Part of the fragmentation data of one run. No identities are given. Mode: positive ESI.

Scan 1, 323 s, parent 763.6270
strong (>30%): 112.9340 123.0020 143.0880 169.1199 283.1651 295.1036 307.1110 364.2567 393.3103 395.2733 499.2563 631.2443 744.4859 763.6354

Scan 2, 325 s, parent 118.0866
strong (>30%): 118.0860
medium (5-30%): 110.1543

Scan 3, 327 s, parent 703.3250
strong (>30%): 363.1577
medium (5-30%): 227.1402 319.3011 323.1646 324.1654 364.1652 381.1735 382.1653 417.3062 420.2189 489.0486 575.1847 652.3710 701.6359

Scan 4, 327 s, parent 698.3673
strong (>30%): 173.0593 197.0917 267.1279 323.1630 324.1646
medium (5-30%): 123.0418 211.1456 227.1402 259.1758 325.1713 357.2003 376.0827 393.3078 570.0756

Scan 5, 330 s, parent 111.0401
strong (>30%): 98.5131
medium (5-30%): 90.5219 94.9844 97.0296 99.5324 100.5146 100.6920 107.5164

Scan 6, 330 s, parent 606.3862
strong (>30%): 103.9799 171.0982 234.1563 394.3057 429.2565 433.2072 448.2601 451.1901 519.3179 553.3172 553.3576 568.3347 569.3446 603.3939

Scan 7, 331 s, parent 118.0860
strong (>30%): 118.0863
medium (5-30%): 99.0511

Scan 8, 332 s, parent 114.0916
strong (>30%): 114.0916
medium (5-30%): 114.4645

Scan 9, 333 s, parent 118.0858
strong (>30%): 118.0864
medium (5-30%): 101.0034

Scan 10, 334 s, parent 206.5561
strong (>30%): 105.0357
medium (5-30%): 87.9027 100.0447 106.0349 133.0637 134.1022 195.0428 197.0084 204.0542

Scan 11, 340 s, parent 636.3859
strong (>30%): 80.9487 123.0837 179.0360 181.0553 199.1119 225.1434 247.1666 253.1371 337.1044 440.6789 580.2545 585.3464 602.7354 618.4691

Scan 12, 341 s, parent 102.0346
strong (>30%): 88.0240 90.5258 97.0277 97.5316

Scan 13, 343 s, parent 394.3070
strong (>30%): 139.0497 141.0858 150.0258 156.0786 157.0755 211.1052 233.1810 312.0570 317.1096 329.1878 339.1850 371.2371 377.2634 394.3033

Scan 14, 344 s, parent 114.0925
strong (>30%): 101.5116 114.0908

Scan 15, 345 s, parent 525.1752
strong (>30%): 525.1744
medium (5-30%): 106.0497 125.0956 257.0678 280.1826 297.2146 305.1981 308.8939 374.1538 399.1762 445.9736 459.0317 465.0653 523.3221

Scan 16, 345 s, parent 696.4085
strong (>30%): 123.1168 177.1656 227.1762 239.0950 263.2364 273.1233 307.2505 324.6732 355.2811 493.2754 499.0878 556.1689 567.8043 636.9414

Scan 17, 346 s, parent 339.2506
strong (>30%): 337.1007 339.2542
medium (5-30%): 80.9505 98.0624 125.0300 127.0946 151.0136 185.1061 303.1491 311.2043 312.8759 323.2564 337.1561 337.2103

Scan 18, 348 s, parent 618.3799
strong (>30%): 143.1095 186.9471 227.1283
medium (5-30%): 109.0701 164.1138 169.1226 203.1859 320.2538 381.2588 399.1723 409.2640 415.2268 487.2655 493.1678

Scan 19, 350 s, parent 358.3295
strong (>30%): 105.0387 135.1148 137.0977 137.1350 162.8276 163.0761 238.8551 256.2619 286.0594 304.3060 322.3133 322.3774 326.2438 347.2167

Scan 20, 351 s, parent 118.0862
strong (>30%): 118.0872
medium (5-30%): 118.1108 118.3637

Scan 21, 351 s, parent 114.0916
strong (>30%): 114.0914
medium (5-30%): 114.0310 114.0523

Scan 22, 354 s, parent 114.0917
strong (>30%): 114.0917
medium (5-30%): 114.4028

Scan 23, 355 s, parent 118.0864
strong (>30%): 118.0861
medium (5-30%): 99.0016

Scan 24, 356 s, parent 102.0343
strong (>30%): 88.0207 97.0277 97.0434 100.0329

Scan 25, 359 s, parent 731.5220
strong (>30%): 122.0581 229.2063 327.2538 399.3670 419.3434 421.3389 422.3473 438.3284 507.3155 521.9946 568.0366 578.3406 649.1713 658.2795

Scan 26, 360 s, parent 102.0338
strong (>30%): 88.0220 88.5264 99.5309 100.0170
medium (5-30%): 100.2060

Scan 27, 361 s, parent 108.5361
strong (>30%): 97.5199 98.0202 98.5131

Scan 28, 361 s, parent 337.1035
strong (>30%): 218.0238 337.1025
medium (5-30%): 198.1846 232.9353 241.1375 319.2622 321.2402 334.3477

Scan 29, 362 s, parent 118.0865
strong (>30%): 118.0860
medium (5-30%): 100.0310

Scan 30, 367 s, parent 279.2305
strong (>30%): 81.0685 97.0669 123.1124 125.0922 173.1273 279.2283
medium (5-30%): 96.0901 97.1002 101.0615 136.9745 178.0770 209.1543 243.1574

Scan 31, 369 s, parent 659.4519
strong (>30%): 89.0603 133.0997 139.0742 188.1042 197.0947 247.2135 344.1384 435.3289 453.3299 503.2226 561.3923 605.4132 623.4276 624.4279

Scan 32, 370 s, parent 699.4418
strong (>30%): 600.4664 605.4452 699.4429
medium (5-30%): 133.0833 167.1096 221.1345 311.2534 335.1770 414.8895 465.3185 475.2554 507.3379 574.0794 605.4097

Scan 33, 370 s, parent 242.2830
strong (>30%): 139.0179 242.2811
medium (5-30%): 141.0055 183.0993

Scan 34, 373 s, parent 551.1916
strong (>30%): 149.0583 341.1005
medium (5-30%): 133.0845 144.1148 150.0654 193.0844 227.1372 273.1101 333.0873 376.6844 470.1895 487.3355 549.2951 549.3358

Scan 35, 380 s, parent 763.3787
strong (>30%): 365.1345 421.2310
medium (5-30%): 209.9773 221.0491 263.1625 291.2302 321.1355 346.1138 365.1794 371.2484 417.3101 422.2341 443.3325 708.3051

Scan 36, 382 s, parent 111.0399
strong (>30%): 77.9981 88.0221 91.0277 99.0116
medium (5-30%): 100.9796

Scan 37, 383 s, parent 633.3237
strong (>30%): 633.3223
medium (5-30%): 111.0743 123.1190 124.0804 127.1528 133.1120 175.1024 218.9169 301.2586 317.2157 339.7086 353.2475 513.3809 628.7398

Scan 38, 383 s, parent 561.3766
strong (>30%): 124.0823 131.0731 133.0851 166.0934 177.1109 191.1123 229.2032 243.1535 247.2095 276.1574 387.2284 465.3795 466.3881 482.4052

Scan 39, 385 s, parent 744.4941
strong (>30%): 133.0871 735.9905 744.4978
medium (5-30%): 79.0569 82.8792 89.0596 155.0986 225.0957 247.2064 339.7089 585.6207 719.4141 736.5040 741.4686

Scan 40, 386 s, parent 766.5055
strong (>30%): 134.0897 147.0821 165.0856 224.8422 269.1724 291.2345 317.6906 425.2383 459.1640 473.8351 482.2585 646.9650 757.9928 766.5035

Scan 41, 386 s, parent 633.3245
strong (>30%): 633.3264
medium (5-30%): 133.0873 201.1001 282.6906 295.6917 317.0248 319.2028 429.6813 462.2661 513.3703 529.3786 553.3661 625.9171 626.4122

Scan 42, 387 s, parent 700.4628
strong (>30%): 133.0838 177.1138 227.1941 291.2295 371.1644 692.4719 700.4680
medium (5-30%): 113.0989 146.0973 174.1095 177.1341 344.3040 348.0508 353.2251

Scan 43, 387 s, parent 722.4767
strong (>30%): 124.0804 133.0845 207.1781 249.0231 276.1541 280.0661 295.2267 317.0281 371.1644 373.1815 421.2178 601.4171 621.0323 713.9863

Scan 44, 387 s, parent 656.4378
strong (>30%): 133.0841 134.0909 147.0819 177.1099 247.2062 485.2970 562.3958 647.9276 648.4172 650.4045 656.4379
medium (5-30%): 171.1034 227.1911 575.4129

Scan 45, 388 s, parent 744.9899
strong (>30%): 176.0296 177.1127 221.1462 227.0623 227.0953 279.1121 291.1964 303.1213 408.3635 462.2358 553.3267 629.4129 673.3599 744.9830

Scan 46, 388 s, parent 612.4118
strong (>30%): 89.0573 124.0834 133.0880 247.2023 265.1691 451.2245 462.7808 531.3839 532.3881 540.8163 603.8993 604.4140 612.4075
medium (5-30%): 165.0887

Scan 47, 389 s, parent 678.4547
strong (>30%): 133.0845 140.0699 163.1094 169.1587 170.0804 177.1074 223.1309 229.1249 271.1622 321.2471 353.2101 433.3108 476.3609 579.2300

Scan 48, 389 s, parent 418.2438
strong (>30%): 97.1061 99.0809 99.1145 140.0676 141.0208 159.0315 169.0170 203.0727 205.0435 215.0188 271.0800 299.1497 401.2156 416.3055

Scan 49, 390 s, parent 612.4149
strong (>30%): 133.0853 135.0965 149.0948 175.1052 182.1001 227.2015 248.2131 255.0036 396.7823 531.3862 540.8428 603.8984 609.4257 612.4109

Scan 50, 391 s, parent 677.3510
strong (>30%): 557.4002 677.3591
medium (5-30%): 140.0723 163.1119 171.0749 201.1311 217.0591 245.1640 333.1927 376.9391 448.8161 577.4230 591.4704 658.4478

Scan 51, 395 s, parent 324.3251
strong (>30%): 324.3254
medium (5-30%): 115.0737 135.1126 207.0952 241.0911 265.2727 267.2645 283.0750 284.6962 304.1710 309.2085 310.2196
weak (<5%): 108.8854

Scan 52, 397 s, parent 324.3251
strong (>30%): 193.1485 225.1730 307.2190 324.3284
medium (5-30%): 80.9468 132.9859 270.1613 285.9955 306.1815 306.3137

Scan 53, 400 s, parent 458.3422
strong (>30%): 93.0723 133.0823 151.0772 247.2030 315.1779 438.3451 441.3186 442.3171 458.3482
medium (5-30%): 153.0924 372.2261 402.2007 443.1969 443.2827

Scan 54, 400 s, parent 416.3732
strong (>30%): 121.0631 121.1047 149.1312 151.0992 163.0753 243.1606 269.1137 271.1525 297.2776 298.2782 334.3034 371.2411 401.3520 405.7728

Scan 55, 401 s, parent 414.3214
strong (>30%): 121.0653 140.0746 159.0976 202.0088 221.1197 271.1548 272.1758 273.2581 288.9281 292.2354 297.2764 298.1305 397.2878 398.2990

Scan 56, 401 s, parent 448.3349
strong (>30%): 85.1000 133.0858 145.1005 175.1078 177.1154 183.1288 283.8683 287.1804 296.6871 397.1929 411.1523 412.3504 439.8238 440.3284

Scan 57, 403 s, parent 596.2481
strong (>30%): 105.0347 149.0614 163.0763 164.0807 178.1195 181.0873 257.1411 257.1921 313.3084 320.1542 370.1348 385.1892 449.2753 560.0811

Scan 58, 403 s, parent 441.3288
strong (>30%): 133.0870 188.0996 199.1259 340.2108 351.2055 432.8133
medium (5-30%): 131.0711 203.9375 252.1638 283.2221 340.7229 349.2133 433.8033 435.2904

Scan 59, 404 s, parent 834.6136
strong (>30%): 834.6177
medium (5-30%): 89.0621 101.0654 133.0831 141.1684 177.1180 184.0705 185.0762 221.1373 234.1442 295.0764 375.6587 781.5272 818.5988

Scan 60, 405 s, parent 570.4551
strong (>30%): 133.0859 327.1926 371.2239 553.4335 568.4501 570.4563
medium (5-30%): 89.0574 124.0826 132.9813 165.0855 177.1088 227.1379 406.7863 410.8218

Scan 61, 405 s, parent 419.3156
strong (>30%): 89.0696 133.0876 177.1113 188.0958 221.1403 243.1542 258.2517 318.6968 326.7181 342.0135 385.2516 410.7654 410.8015 411.2951

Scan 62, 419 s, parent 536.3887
strong (>30%): 83.0493 89.0600 177.1102 199.1231 221.1374 321.2578 436.7802 438.2783 444.2749 527.8786 528.3731 528.8743 530.3469 536.3834

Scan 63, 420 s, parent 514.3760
strong (>30%): 89.0606 133.0864 177.1129 188.1047 414.7583 505.8629 506.3590 508.8409 514.3792
medium (5-30%): 102.0679 265.1593 299.2434 424.2628 506.8632

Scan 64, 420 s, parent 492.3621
strong (>30%): 89.0596 133.0860 295.6914 299.2331 483.8472 484.3535 492.3632
medium (5-30%): 133.1143 144.0718 177.1081 227.2310 342.7638 384.2233 384.7327

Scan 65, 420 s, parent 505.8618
strong (>30%): 89.0615 117.0912 133.0841 155.0960 164.1035 177.1115 188.1094 195.1318 199.1258 221.1410 264.2020 322.7166 327.1961 473.3111

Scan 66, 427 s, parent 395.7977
strong (>30%): 89.0590 107.0676 133.0870 195.1221 272.8836 296.1812 298.3330 313.1361 347.1726 376.1870 377.3264 378.3198 379.3359
medium (5-30%): 314.1289

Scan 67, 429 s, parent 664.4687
strong (>30%): 664.4680
medium (5-30%): 661.5161
weak (<5%): 131.0650 137.0769 259.1342 279.2151 318.9460 342.6830 412.1889 468.3938 486.4276 516.4456 662.4933 662.5315

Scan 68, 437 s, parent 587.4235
strong (>30%): 89.0615 133.0873 252.2208 449.7981 570.3940 578.9133 579.9170 587.4188
medium (5-30%): 112.1223 177.1133 199.1176 254.1440 349.7699 353.2402

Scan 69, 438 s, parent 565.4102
strong (>30%): 87.0437 89.0629 133.0869 177.1153 249.1454 265.1599 295.6960 333.1961 450.2559 513.8689 523.3259 556.8890 557.3953 565.4154

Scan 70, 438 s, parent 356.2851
strong (>30%): 339.3459 356.2856
medium (5-30%): 77.0058 174.9656 177.0862 219.8827 266.1118 288.9294 309.6734 327.3471 331.2946 332.3091 337.2434 354.2344

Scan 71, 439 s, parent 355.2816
strong (>30%): 90.9764 118.0784 130.1675 139.0834 159.1175 241.0230 265.2175 322.3168 331.2177 331.3010 338.3427 339.3275 339.3532 355.2798

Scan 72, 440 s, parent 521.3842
strong (>30%): 85.1012 89.0594 133.0869 188.1095 265.1671 329.2996 406.2533 414.7597 415.2583 512.8676 513.3699 515.3442 515.8398 521.3849

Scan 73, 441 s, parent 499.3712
strong (>30%): 89.0608 133.0866 177.1138 197.2203 221.1423 230.1524 317.7048 384.2303 384.7410 481.3902 488.2888 490.8613 491.3592 499.3723

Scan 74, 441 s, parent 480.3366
strong (>30%): 89.0604 133.0857 134.0938 177.1132 210.1128 221.1365 232.1293 327.7541 362.2260 373.2090 377.2109 469.3427 469.8411 471.3181

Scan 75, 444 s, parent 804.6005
strong (>30%): 804.5973
medium (5-30%): 89.0598 131.0697 133.0853 135.0064 161.1174 177.1093 205.1430 265.1642 283.2557 289.0903 787.5588 787.5968 801.8537

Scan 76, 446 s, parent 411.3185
strong (>30%): 90.0668 113.0588 133.0860 144.0767 199.1289 221.1399 232.1259 237.2268 274.1790 287.1872 296.1806 296.6795 353.2701 406.2895

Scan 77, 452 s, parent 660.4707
strong (>30%): 131.0719 133.0846 134.0887 155.1011 167.1122 173.1300 177.1102 243.1544 297.1635 340.2661 387.7923 423.3261 652.4579 660.4739

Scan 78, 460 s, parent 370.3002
strong (>30%): 155.1084 216.9214 301.2138 324.3508 335.3005 353.2961 366.2744 368.3928 368.4233 370.2999
medium (5-30%): 177.1629 291.2574 307.2052 354.3767

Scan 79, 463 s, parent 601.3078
strong (>30%): 601.3104
medium (5-30%): 75.9714 110.9026 133.0862 271.1165 273.1235 329.2276 391.1426 397.3198 471.1613 529.2551 546.7719 598.4872 599.4834

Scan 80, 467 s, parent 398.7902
strong (>30%): 78.8819 91.0732 127.1506 133.1029 143.0738 225.2418 232.1349 277.8549 296.2319 296.2901 315.8648 332.8227 339.2509 371.2372

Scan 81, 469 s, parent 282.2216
strong (>30%): 81.0704 250.1572 282.2215
medium (5-30%): 134.1002 135.1012 151.1090 226.8349 240.9122 242.8724

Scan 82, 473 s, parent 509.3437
strong (>30%): 133.0870 283.1754 493.4096 509.3452
medium (5-30%): 89.0612 155.1802 177.1114 197.0815 221.1333 239.1447 299.2939 314.2768 494.4100 507.3280

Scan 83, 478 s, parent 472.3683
strong (>30%): 472.3670
medium (5-30%): 95.0523 109.0700 121.1046 184.8870 233.1051 242.8536 253.1908 325.8635 327.2897 421.7933 437.3507 460.5193 469.4010

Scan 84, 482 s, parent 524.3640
strong (>30%): 267.1200 479.3996 521.3456 522.3481 524.3636
medium (5-30%): 147.1062 161.0772 212.1320 320.8555 378.8755 381.3311 507.4127 508.3012 522.4174

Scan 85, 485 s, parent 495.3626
strong (>30%): 495.3671
medium (5-30%): 133.0845 137.0768 225.1104 253.1718 287.0623 330.3790 357.1627 381.3052 404.7520 447.2086 458.3589 493.3538 493.3972

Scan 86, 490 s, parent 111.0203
strong (>30%): 106.0139 109.0225 111.0179
medium (5-30%): 107.0142

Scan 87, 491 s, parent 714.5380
strong (>30%): 133.0895 135.0665 140.0747 190.1217 218.9408 239.2397 249.1113 311.3028 443.2285 486.4106 509.3283 647.9314 677.4371 714.5367

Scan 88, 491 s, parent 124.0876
strong (>30%): 124.0397 124.0892

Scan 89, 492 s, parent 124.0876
strong (>30%): 124.0876
medium (5-30%): 99.7429

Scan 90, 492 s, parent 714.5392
strong (>30%): 101.0695 133.0915 227.1314 227.1913 263.1241 397.2128 423.3546 430.9349 474.8785 564.6542 662.8576 677.3882 681.4370 714.5295

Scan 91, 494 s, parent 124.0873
strong (>30%): 124.0887
medium (5-30%): 93.0013

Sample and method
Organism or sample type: Homo sapiens
Mass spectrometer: maXis
Study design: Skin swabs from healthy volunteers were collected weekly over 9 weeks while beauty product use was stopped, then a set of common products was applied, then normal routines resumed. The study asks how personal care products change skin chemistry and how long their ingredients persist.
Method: C18 positive ESI, maXis Q-TOF
Treatment: common beauty products applied
Clinical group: healthy
Material: skin swab, Foot
Time: week 5.5
Project: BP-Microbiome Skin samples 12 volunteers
